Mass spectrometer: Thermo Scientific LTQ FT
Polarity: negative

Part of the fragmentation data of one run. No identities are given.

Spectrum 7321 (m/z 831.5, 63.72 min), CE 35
241.0	213
255.2	399
256.3	54
277.1	156
296.9	181
391.1	599
392.1	73
413.1	93
553.1	999
554.3	146
571.3	295
572.4	36
575.3	227
576.3	43
593.2	23
625.9	22
711.0	52
728.0	29
728.9	79
761.6	36
769.3	33
770.4	22
771.9	36
785.0	31
786.3	67

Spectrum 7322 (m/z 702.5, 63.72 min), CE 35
255.2	277
256.2	29
267.2	999
268.3	153
447.3	26
452.2	139
453.3	26

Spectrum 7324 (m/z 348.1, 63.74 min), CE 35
207.0	984
208.1	43
290.9	195
304.0	999
305.2	76

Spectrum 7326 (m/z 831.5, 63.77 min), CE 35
241.1	243
255.2	458
256.2	50
277.2	190
297.0	101
298.0	24
315.2	21
391.1	512
392.1	84
413.2	73
414.1	35
548.3	24
553.2	999
554.1	251
571.2	202
572.2	64
575.1	200
576.2	27
593.2	39
669.3	28
711.1	20
728.0	24
728.8	165
769.3	61
772.5	42
783.9	32
786.0	103
815.8	27

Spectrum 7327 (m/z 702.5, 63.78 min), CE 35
255.2	222
256.3	34
267.2	999
268.3	108
452.2	126
453.2	24
460.8	20
599.3	24
642.8	21
683.5	24
685.5	34

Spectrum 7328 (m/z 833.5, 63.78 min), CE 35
241.0	152
255.3	478
256.3	64
259.0	27
277.2	71
279.2	120
297.1	140
315.1	55
391.1	685
392.2	149
409.3	34
413.2	76
414.1	36
536.1	49
553.3	999
554.3	240
555.2	61
571.3	260
572.3	40
575.2	97
576.3	81
577.2	59
599.4	217
771.6	28
772.3	52
773.4	43
774.7	28
786.3	38
787.2	35
787.9	31

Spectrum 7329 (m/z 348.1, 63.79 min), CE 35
207.0	954
208.0	35
290.9	185
304.1	999
305.1	71

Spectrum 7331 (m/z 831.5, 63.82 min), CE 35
241.0	169
255.2	474
256.2	87
277.1	147
278.3	21
296.9	199
298.2	28
391.1	579
392.3	72
413.1	65
414.2	38
526.7	22
536.3	25
553.2	999
554.2	241
571.3	357
572.3	40
575.1	203
576.1	53
593.2	36
669.3	35
695.2	25
710.9	50
727.8	66
728.9	165
730.0	20
769.4	63
770.5	66
783.6	27
784.6	43
786.4	90
792.9	38
810.7	20

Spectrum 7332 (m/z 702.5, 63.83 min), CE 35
255.2	274
256.3	78
267.2	999
268.3	177
452.2	128
453.4	32
460.8	30
685.7	36

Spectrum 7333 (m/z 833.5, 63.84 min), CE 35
240.9	220
255.3	379
256.2	89
277.2	96
278.7	31
279.3	79
297.0	155
391.1	718
392.1	161
409.3	23
413.0	81
415.3	47
553.2	999
554.3	323
571.2	327
572.5	40
575.1	158
576.3	89
577.2	113
591.9	21
599.2	178
600.4	71
771.8	37
773.4	22
786.6	36

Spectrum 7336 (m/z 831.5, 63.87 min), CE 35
241.0	203
255.3	436
256.3	62
277.2	230
297.1	137
391.1	686
392.2	93
413.2	99
553.2	999
554.3	272
571.2	238
572.3	38
575.2	253
576.3	54
593.3	31
669.2	42
711.1	32
727.7	30
728.7	136
769.4	68
770.4	52
771.7	32
772.5	39
783.4	30
786.5	43

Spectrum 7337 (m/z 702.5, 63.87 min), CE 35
255.3	291
267.2	999
268.2	166
452.2	142
464.3	25
683.5	27
685.5	46

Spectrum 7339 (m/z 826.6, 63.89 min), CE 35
764.2	608
765.2	333
766.3	999
767.4	170

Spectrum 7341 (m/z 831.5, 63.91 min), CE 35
241.0	218
255.2	619
256.3	101
277.2	156
278.2	44
297.0	178
298.0	22
315.1	41
391.1	642
392.2	131
413.1	94
553.2	999
554.3	309
571.3	300
572.3	72
575.1	285
576.3	74
669.1	23
710.5	56
712.1	24
727.9	61
728.9	115
769.3	77
770.3	57
772.6	30
783.7	31
784.6	40
785.7	28
786.6	59
811.3	23

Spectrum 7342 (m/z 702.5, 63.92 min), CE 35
255.2	282
256.3	46
267.2	999
268.2	144
452.1	162
683.5	37
684.5	27
685.6	25

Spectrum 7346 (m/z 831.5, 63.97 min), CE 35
241.0	129
255.2	428
256.2	31
277.2	187
297.0	184
391.1	559
392.2	44
413.1	101
553.2	999
554.2	263
571.3	232
572.4	23
575.2	242
576.3	68
589.8	35
593.2	21
669.1	23
710.7	41
711.3	27
727.8	62
728.9	80
769.4	57
770.5	52
784.4	22
786.5	52

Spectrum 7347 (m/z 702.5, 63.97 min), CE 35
253.3	22
255.2	280
256.3	52
267.2	999
268.2	164
446.2	21
452.3	159
453.3	44
464.1	20
684.7	28
685.6	26

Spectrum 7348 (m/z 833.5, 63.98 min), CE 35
241.0	131
255.2	387
256.2	50
277.2	66
278.3	22
279.2	69
297.0	178
391.1	620
392.2	166
409.3	23
413.1	79
553.2	999
554.2	327
555.1	46
571.2	239
572.2	58
575.2	150
576.3	46
577.3	88
578.3	54
591.1	25
599.4	147
600.3	49
772.4	61

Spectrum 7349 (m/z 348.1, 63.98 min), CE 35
207.0	999
208.2	57
279.0	26
290.9	211
304.0	999
305.0	93

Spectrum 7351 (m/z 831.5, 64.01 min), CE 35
241.0	156
255.2	479
256.3	39
277.2	156
278.2	38
297.0	141
391.1	584
392.1	63
409.3	25
413.2	94
553.2	999
554.3	191
571.3	167
572.2	65
575.2	234
576.2	55
589.9	33
727.9	49
728.9	104
753.0	21
771.0	33
771.7	31
783.2	42
785.8	25

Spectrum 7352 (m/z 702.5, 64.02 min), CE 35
255.2	290
256.3	33
267.2	999
268.2	163
452.3	179
453.3	31
464.3	27
683.6	25
684.6	23

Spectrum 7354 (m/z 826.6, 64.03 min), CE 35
764.3	734
765.5	452
766.4	999
767.4	250
779.4	23

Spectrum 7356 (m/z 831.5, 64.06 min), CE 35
241.0	193
255.3	428
256.3	61
277.1	121
297.0	120
391.1	444
392.2	99
409.3	27
413.1	97
553.2	999
554.2	183
571.2	166
572.4	56
575.2	162
576.3	66
593.1	29
669.3	28
711.2	36
727.8	30
728.9	95
769.4	54
770.4	42
784.0	38
786.5	26

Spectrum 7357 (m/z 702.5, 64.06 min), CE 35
255.2	334
256.3	58
267.2	999
268.3	134
447.2	21
452.2	188
453.1	32
599.4	26
642.8	26
683.7	42
685.3	40

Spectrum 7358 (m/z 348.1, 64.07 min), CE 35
207.0	999
208.0	58
278.9	23
290.8	205
304.0	969
305.2	68

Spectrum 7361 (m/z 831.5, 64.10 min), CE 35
241.0	176
242.1	27
255.2	424
256.4	53
277.2	205
278.3	34
297.0	209
297.9	33
391.0	776
392.1	51
413.2	46
536.2	39
553.2	999
554.2	139
571.3	306
572.4	79
575.1	181
576.3	38
590.1	34
593.0	23
594.5	21
669.3	21
709.9	24
711.0	41
728.1	25
728.8	104
761.7	25
769.4	33
770.3	23
771.9	64
783.7	27
785.4	26

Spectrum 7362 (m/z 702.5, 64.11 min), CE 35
255.2	285
256.2	24
267.1	999
268.2	157
452.2	170
453.2	38
685.5	31
686.6	28

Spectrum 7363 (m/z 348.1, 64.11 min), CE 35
206.9	999
208.0	61
290.9	180
304.0	911
305.0	83

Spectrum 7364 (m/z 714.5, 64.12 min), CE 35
255.2	316
256.2	55
277.2	448
278.4	124
279.3	999
280.1	146
452.1	228
453.1	43
459.4	40
670.9	77
694.3	21

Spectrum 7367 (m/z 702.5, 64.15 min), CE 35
255.2	284
256.3	28
267.1	999
268.2	156
452.2	143
453.2	41
460.7	42
642.8	32
683.3	30
684.3	23

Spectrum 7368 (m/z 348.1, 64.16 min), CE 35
207.0	906
208.1	56
278.9	28
290.9	194
304.0	999
305.0	69

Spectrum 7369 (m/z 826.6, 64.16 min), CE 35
764.3	709
765.5	468
766.4	999
767.4	244
779.3	27

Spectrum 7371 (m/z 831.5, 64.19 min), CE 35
241.0	196
255.2	487
256.3	78
277.2	170
296.9	249
298.0	47
315.1	26
391.1	786
392.2	89
413.1	108
414.1	32
553.2	999
554.2	162
571.2	266
572.2	75
575.2	268
576.1	63
593.3	70
669.2	44
709.8	20
711.0	50
727.9	110
728.9	115
735.1	24
753.0	24
762.4	20
763.6	36
769.2	59
770.4	28
771.8	35
772.6	28
783.5	32
786.0	51
786.8	48
811.6	22

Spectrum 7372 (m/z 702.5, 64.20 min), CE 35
255.2	247
256.3	47
267.1	999
268.1	125
452.2	129
453.3	21
464.3	23
683.5	41
684.6	28
685.5	24

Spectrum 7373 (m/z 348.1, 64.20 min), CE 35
207.0	999
208.1	51
279.0	28
290.9	209
304.0	917
305.0	80

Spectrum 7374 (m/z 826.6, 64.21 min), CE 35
279.1	25
764.3	770
765.3	386
766.3	999
767.4	253
779.1	21
780.1	51

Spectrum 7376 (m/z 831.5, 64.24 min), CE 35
241.0	170
255.2	442
256.2	84
277.2	163
278.3	24
297.1	178
391.1	770
392.2	109
409.1	25
413.2	105
553.1	999
554.3	229
571.2	217
572.3	44
575.2	299
576.2	46
669.1	26
694.5	22
711.2	44
727.5	37
728.8	104
769.5	60
770.4	76
771.5	56
772.4	30
783.7	35
786.3	22

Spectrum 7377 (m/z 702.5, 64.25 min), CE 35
255.2	292
256.3	36
267.2	999
268.3	140
452.1	151
453.4	39
464.1	25
642.8	24
683.6	25
684.6	43

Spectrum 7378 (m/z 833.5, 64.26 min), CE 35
241.1	157
255.2	372
256.2	70
277.3	57
279.2	77
280.3	21
297.0	149
298.0	22
391.1	579
392.1	136
409.2	28
413.2	82
415.2	34
553.2	999
554.2	220
555.3	30
571.2	217
572.3	52
575.2	122
576.1	32
577.2	82
590.0	24
595.1	32
599.3	134
600.3	67
772.3	62
773.3	23
786.4	39
787.5	33

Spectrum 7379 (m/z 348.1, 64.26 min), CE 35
207.0	966
208.0	50
290.9	181
304.0	999
305.0	83
